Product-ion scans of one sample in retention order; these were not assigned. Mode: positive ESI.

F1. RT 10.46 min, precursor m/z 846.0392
{"mz_values": [537.4947,546.5646,547.4661,549.4767,573.4937,575.4996,600.5130,601.5341,828.8208,828.8560], "intensity_values": [0.50,1.00,0.86,0.49,0.51,0.44,0.32,0.42,0.52,0.40]}

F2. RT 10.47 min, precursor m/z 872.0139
{"mz_values": [550.4893,572.5774,575.5012,576.4909,576.5170,597.4769,598.4894,600.5134,854.7341,854.8385], "intensity_values": [0.40,0.38,1.00,0.58,0.53,0.40,0.76,0.39,0.50,0.53]}

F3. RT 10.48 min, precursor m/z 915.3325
{"mz_values": [59.0629,609.8636,610.8689,611.8759,612.8819,613.8879,614.8922,912.3899,915.3252], "intensity_values": [0.03,0.11,0.81,0.87,0.60,0.25,0.04,0.02,1.00]}

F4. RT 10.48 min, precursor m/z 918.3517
{"mz_values": [611.9068,612.8815,613.8856,614.8951,615.5133,615.8919,915.3921,918.3419], "intensity_values": [0.06,0.33,1.00,0.34,0.06,0.05,0.04,0.61]}

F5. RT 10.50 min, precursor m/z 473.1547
{"mz_values": [116.9690,134.9770,195.0356,237.0828,279.0919,473.1614], "intensity_values": [0.11,0.03,0.69,1.00,0.08,0.07]}

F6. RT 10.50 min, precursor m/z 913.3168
{"mz_values": [591.5317,608.8573,609.8646,610.8715,611.8779,612.8833,613.8884,894.8554,895.8598,913.3155], "intensity_values": [0.09,0.38,0.43,0.38,0.24,0.15,0.07,0.07,0.07,1.00]}

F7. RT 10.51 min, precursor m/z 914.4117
{"mz_values": [592.5370,608.8553,609.8646,610.8714,611.8765,612.8837,613.8903,614.8968,895.8683,896.8622], "intensity_values": [0.04,0.12,0.92,1.00,0.80,0.44,0.20,0.03,0.03,0.05]}

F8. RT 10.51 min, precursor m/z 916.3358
{"mz_values": [59.0634,610.8709,611.8766,612.8832,613.8895,614.8903,913.3920,916.3328], "intensity_values": [0.02,0.14,0.93,0.88,0.44,0.06,0.03,1.00]}

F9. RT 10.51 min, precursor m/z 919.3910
{"mz_values": [612.8854,613.8896,614.8927,615.8981,916.4037], "intensity_values": [0.08,0.73,1.00,0.11,0.02]}

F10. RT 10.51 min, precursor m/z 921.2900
{"mz_values": [612.8781,613.8921,614.8908,615.8973,616.8979,617.9023,632.8394,633.8539], "intensity_values": [0.02,0.25,0.66,1.00,0.87,0.04,0.02,0.03]}

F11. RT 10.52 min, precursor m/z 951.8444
{"mz_values": [578.5206,603.5336,604.5366,628.5352,629.5480,630.5515,650.5231,651.5327,652.5366,934.7910], "intensity_values": [0.16,0.62,1.00,0.19,0.21,0.41,0.17,0.28,0.55,0.69]}

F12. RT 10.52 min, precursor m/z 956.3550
{"mz_values": [59.0632,100.1137,603.5385,604.5399,652.5410,953.6673,956.3525], "intensity_values": [0.06,0.11,0.04,0.07,0.06,0.03,1.00]}

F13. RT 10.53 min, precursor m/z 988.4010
{"mz_values": [88.0772,612.8569,641.5355,643.5473,905.7465,906.7577,930.7115,930.7491,982.8015,988.3922], "intensity_values": [0.06,0.02,0.02,0.02,0.09,0.55,0.02,0.02,0.04,1.00]}

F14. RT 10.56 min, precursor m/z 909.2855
{"mz_values": [577.5328,604.8301,606.8388,608.8515,609.8656,610.8743,627.5356,891.7645,905.7476,909.2950], "intensity_values": [0.10,0.11,0.11,0.12,0.11,0.10,0.19,0.19,0.88,1.00]}

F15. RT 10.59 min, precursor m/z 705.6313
{"mz_values": [59.0623,161.1351,184.0735,229.1930,233.2240,243.2097,259.2472,261.2651,313.2812,369.3518], "intensity_values": [0.27,0.12,0.10,0.10,0.10,0.17,0.16,0.10,0.09,1.00]}

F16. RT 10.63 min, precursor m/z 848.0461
{"mz_values": [548.4819,549.4921,550.4939,551.5005,573.4953,574.4886,575.4929,576.5124,602.5125,830.6920], "intensity_values": [0.60,1.00,0.49,0.37,0.40,0.89,0.90,0.56,0.56,0.31]}

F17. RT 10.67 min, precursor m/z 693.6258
{"mz_values": [147.1188,162.1361,244.2121,369.3499,370.3544,371.3577,372.3610,676.6036,693.6199], "intensity_values": [0.02,0.02,0.02,0.30,0.90,1.00,0.44,0.03,0.59]}

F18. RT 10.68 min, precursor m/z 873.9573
{"mz_values": [574.4886,574.5903,575.5048,576.5005,577.5202,578.5251,599.5048,600.5051,601.5083,856.7397], "intensity_values": [0.35,0.66,0.65,1.00,0.41,0.36,0.26,0.80,0.39,0.33]}

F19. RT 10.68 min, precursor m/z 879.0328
{"mz_values": [576.5046,577.5136,578.5175,579.5202,580.5332,581.5378,603.5320,604.5340,605.5367,861.7759], "intensity_values": [0.16,0.59,0.98,1.00,0.14,0.14,0.32,0.79,0.88,0.13]}

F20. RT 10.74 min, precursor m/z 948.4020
{"mz_values": [611.8790,612.8568,612.8896,613.8787,642.9297,643.9314,644.9425,645.9185,645.9432,649.5181], "intensity_values": [0.44,0.05,0.33,0.18,0.13,1.00,0.78,0.08,0.27,0.06]}

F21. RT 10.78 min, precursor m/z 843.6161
{"mz_values": [116.9683,195.0361,843.6163], "intensity_values": [0.04,1.00,0.18]}

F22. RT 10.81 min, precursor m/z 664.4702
{"mz_values": [147.1173,161.1310,369.3517,496.2722,552.3303,608.3853,629.5336,647.5529,664.4634], "intensity_values": [0.02,0.03,1.00,0.04,0.05,0.06,0.04,0.03,0.14]}

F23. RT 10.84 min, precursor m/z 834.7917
{"mz_values": [184.0725,535.5045,537.5201,561.5193,563.5320,575.4996,589.5437,774.5743,817.7584,834.7809], "intensity_values": [0.05,0.14,0.61,0.98,0.27,0.24,0.05,0.20,0.13,1.00]}

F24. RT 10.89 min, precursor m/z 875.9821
{"mz_values": [575.5004,576.5040,577.5173,578.5184,601.5134,602.5199,603.5311,604.5388,858.7561,858.8501], "intensity_values": [0.51,1.00,0.56,0.89,0.42,0.98,0.15,0.12,0.19,0.07]}

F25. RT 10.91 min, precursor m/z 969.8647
{"mz_values": [59.0633,620.5673,648.5968,670.5729,672.6055,884.7698,909.7841,911.7903,934.8551,952.8412], "intensity_values": [0.11,0.07,0.10,0.12,0.06,1.00,0.66,0.43,0.05,0.31]}

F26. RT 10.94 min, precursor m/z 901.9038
{"mz_values": [578.5170,600.5051,601.5142,602.5211,602.6204,603.5317,604.5391,628.5294,884.7745,884.8795], "intensity_values": [0.11,0.11,0.50,1.00,0.37,0.29,0.61,0.13,0.21,0.11]}

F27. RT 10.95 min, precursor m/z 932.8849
{"mz_values": [603.5342,604.5332,605.5453,607.5571,630.5504,631.5554,632.5622,633.5762,635.5916,915.8284], "intensity_values": [0.68,0.10,0.15,0.11,0.16,0.35,0.26,1.00,0.20,0.10]}

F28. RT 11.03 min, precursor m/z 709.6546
{"mz_values": [59.0633,133.0862,195.0355,594.5160,594.5820,649.5629,674.7350,700.9260,707.3613,709.6569], "intensity_values": [0.33,0.02,0.03,0.03,0.02,0.04,0.02,0.03,0.02,1.00]}

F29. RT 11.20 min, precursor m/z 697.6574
{"mz_values": [59.0624,329.2457,369.3628,398.3957,410.2785,580.5370,582.5403,680.4237,695.4151,697.6653], "intensity_values": [0.56,0.13,0.09,0.14,0.09,0.15,1.00,0.11,0.11,0.70]}

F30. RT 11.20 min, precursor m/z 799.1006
{"mz_values": [217.0178,393.0328,411.0453,587.0656,605.0726,799.1003], "intensity_values": [0.58,0.04,1.00,0.05,0.37,0.25]}

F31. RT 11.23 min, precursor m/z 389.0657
{"mz_values": [116.9684,134.9788,152.9898,195.0361,371.0533,389.0648], "intensity_values": [0.29,0.04,0.02,1.00,0.20,0.06]}

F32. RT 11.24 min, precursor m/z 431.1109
{"mz_values": [116.9680,134.9784,195.0360,237.0829,431.1117], "intensity_values": [0.18,0.04,0.71,1.00,0.09]}

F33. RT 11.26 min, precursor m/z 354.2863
{"mz_values": [59.0527,87.0451,101.0975,103.0766,119.0738,148.8887,175.1353,273.2571,294.0136,354.2844], "intensity_values": [0.10,0.06,0.03,0.41,0.05,0.03,0.33,0.03,0.08,1.00]}

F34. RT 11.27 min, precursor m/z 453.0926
{"mz_values": [217.0172,259.0641,453.0957], "intensity_values": [0.31,1.00,0.28]}

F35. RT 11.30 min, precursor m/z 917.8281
{"mz_values": [617.5795,618.5838,619.5966,620.6012,643.6007,644.6006,646.6147,672.6285,900.8455,917.8264], "intensity_values": [0.07,0.14,0.07,0.16,0.06,0.18,0.05,0.03,0.08,1.00]}

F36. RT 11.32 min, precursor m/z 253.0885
{"mz_values": [59.0632,88.9377,114.9526,116.9686,134.9788,152.9890,193.0046,195.0362,253.0893], "intensity_values": [0.45,0.03,0.03,0.77,0.07,0.03,0.03,1.00,0.13]}

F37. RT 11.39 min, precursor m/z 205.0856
{"mz_values": [63.9317,84.9970,127.9542,128.9521,163.9689,169.9694,170.1198,170.9713,186.9873,187.9883], "intensity_values": [0.23,0.21,0.34,0.42,1.00,0.35,0.22,0.91,0.41,0.43]}

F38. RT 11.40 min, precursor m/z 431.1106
{"mz_values": [116.9682,134.9789,195.0359,237.0832,431.1126], "intensity_values": [0.18,0.04,0.70,1.00,0.09]}

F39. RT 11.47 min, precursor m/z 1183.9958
{"mz_values": [429.3711,430.3760,445.3661,503.4179,1183.9857], "intensity_values": [0.63,0.02,0.21,0.01,1.00]}

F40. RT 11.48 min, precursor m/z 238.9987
{"mz_values": [80.9495,105.0349,116.9677,117.9711,152.8893,163.0757,195.0359,196.0395,197.0418,238.9992], "intensity_values": [0.10,0.35,0.86,0.25,0.09,0.51,0.12,0.30,0.59,1.00]}

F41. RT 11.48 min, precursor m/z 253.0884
{"mz_values": [59.0632,88.9376,114.9533,116.9687,134.9788,152.9892,193.0022,195.0362,253.0885], "intensity_values": [0.44,0.03,0.03,0.79,0.07,0.03,0.02,1.00,0.13]}

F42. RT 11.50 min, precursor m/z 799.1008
{"mz_values": [217.0182,393.0349,411.0463,587.0618,605.0706,799.1008], "intensity_values": [0.58,0.03,1.00,0.04,0.31,0.18]}

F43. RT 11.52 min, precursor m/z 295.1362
{"mz_values": [116.9687,134.9786,152.9875,195.0361,196.0398,237.0835,295.1370], "intensity_values": [0.58,0.07,0.02,1.00,0.04,1.00,0.04]}

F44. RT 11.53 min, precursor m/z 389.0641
{"mz_values": [116.9685,134.9786,152.9891,195.0359,371.0529,389.0642], "intensity_values": [0.30,0.05,0.02,1.00,0.23,0.07]}

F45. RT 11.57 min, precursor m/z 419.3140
{"mz_values": [57.0739,71.0867,85.1028,127.1488,149.0233,195.0343,275.1644,314.9843,384.3185,419.3089], "intensity_values": [0.08,0.16,0.11,0.15,0.86,0.20,0.20,0.30,0.10,1.00]}

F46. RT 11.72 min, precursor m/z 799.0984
{"mz_values": [217.0181,393.0352,411.0464,587.0632,605.0718,799.1025], "intensity_values": [0.61,0.03,1.00,0.04,0.34,0.20]}

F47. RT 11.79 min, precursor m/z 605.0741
{"mz_values": [217.0176,411.0442,605.0764], "intensity_values": [1.00,0.94,0.10]}

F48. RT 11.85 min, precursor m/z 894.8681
{"mz_values": [551.5019,579.5260,593.5852,621.6149,649.6418,809.5864,829.6620,859.7061,877.8510,894.8616], "intensity_values": [0.10,0.04,0.13,1.00,0.11,0.04,0.05,0.05,0.11,0.85]}

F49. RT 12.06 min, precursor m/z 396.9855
{"mz_values": [149.0232,150.0239,217.0186,232.9803,277.0258,314.9867,336.9702,338.9669,380.2120,396.9873], "intensity_values": [0.30,0.23,0.37,0.68,0.47,0.76,0.24,0.24,0.23,1.00]}

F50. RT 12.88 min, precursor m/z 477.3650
{"mz_values": [59.0630,195.0345,217.0203,269.0359,283.2281,314.9835,417.0533,442.3517,460.2757,477.3705], "intensity_values": [0.40,0.29,0.17,0.12,0.10,0.11,0.45,0.08,0.12,1.00]}

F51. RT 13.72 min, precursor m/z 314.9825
{"mz_values": [194.9615,195.0093,232.9911,254.9718,254.9996,255.0507,256.9654,298.1972,298.2754,314.9871], "intensity_values": [0.11,0.12,0.33,0.24,0.14,0.16,0.31,0.13,0.16,1.00]}

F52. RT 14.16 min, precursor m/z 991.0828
{"mz_values": [427.0090,603.0267,797.0547,908.7794,930.9214,973.0769,991.0778], "intensity_values": [0.03,1.00,0.84,0.02,0.02,0.26,0.09]}

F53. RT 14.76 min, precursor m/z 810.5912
{"mz_values": [184.0729,523.4685,537.4843,551.5061,565.5214,627.5233,751.5176,751.5666,810.5946], "intensity_values": [0.10,0.01,0.06,0.03,0.01,0.01,0.02,0.01,1.00]}

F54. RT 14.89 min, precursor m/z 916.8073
{"mz_values": [59.0629,603.5399,612.8697,617.5204,722.5021,821.4304,821.4698,821.5231,839.4783,916.8096], "intensity_values": [0.05,0.01,0.01,0.01,0.05,0.01,0.05,0.01,0.01,1.00]}

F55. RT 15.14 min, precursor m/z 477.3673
{"mz_values": [59.0634,195.0348,217.0194,283.2198,314.9835,356.9307,416.9693,417.0504,460.2853,477.3712], "intensity_values": [0.39,0.23,0.17,0.12,0.12,0.11,0.13,0.42,0.12,1.00]}

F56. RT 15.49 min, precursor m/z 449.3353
{"mz_values": [59.0632,195.0356,197.0418,232.9824,255.1068,293.0041,361.0328,387.0825,388.9870,449.3386], "intensity_values": [0.68,0.18,0.05,0.08,0.05,0.06,0.08,0.10,0.07,1.00]}

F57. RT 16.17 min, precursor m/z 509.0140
{"mz_values": [262.9768,272.9727,314.9879,344.9814,364.9019,390.9738,421.0428,448.9348,448.9935,509.0145], "intensity_values": [0.15,0.09,0.06,0.17,0.07,0.08,0.10,0.14,1.00,0.07]}

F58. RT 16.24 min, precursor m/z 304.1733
{"mz_values": [69.0360,98.9768,104.9931,113.0605,183.9548,199.1669,244.0107,262.9816,287.1510,304.1744], "intensity_values": [0.07,0.05,0.04,1.00,0.12,0.05,0.05,0.13,0.15,0.18]}

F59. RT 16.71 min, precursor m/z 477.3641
{"mz_values": [59.0628,195.0338,217.0176,314.9857,356.9211,356.9958,372.9450,416.9800,417.0530,477.3663], "intensity_values": [0.39,0.22,0.18,0.18,0.16,0.13,0.24,0.30,0.48,1.00]}

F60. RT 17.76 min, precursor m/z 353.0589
{"mz_values": [146.8730,148.8889,232.9178,232.9827,233.9851,250.9924,293.0031,294.0074,311.0140], "intensity_values": [0.18,0.24,0.07,1.00,0.02,0.17,0.80,0.03,0.11]}

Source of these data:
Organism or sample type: Homo sapiens
This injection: clinical group: bipolar disorder (type I); method: positive mode QTOF; material: fasted plasma
Dataset: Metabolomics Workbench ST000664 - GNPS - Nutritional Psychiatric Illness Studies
